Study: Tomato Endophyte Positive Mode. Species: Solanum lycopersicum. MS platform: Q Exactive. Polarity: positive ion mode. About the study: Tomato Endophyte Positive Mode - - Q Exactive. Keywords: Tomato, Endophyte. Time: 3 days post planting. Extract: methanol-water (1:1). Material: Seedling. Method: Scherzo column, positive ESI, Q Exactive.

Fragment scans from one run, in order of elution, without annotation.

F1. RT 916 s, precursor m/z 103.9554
# peak_mz	Height
103.9556	999
80.9396	366
87.0443	212
98.9501	137

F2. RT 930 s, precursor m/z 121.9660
# peak_mz	Height
79.0180	999
70.0128	395
88.0231	178
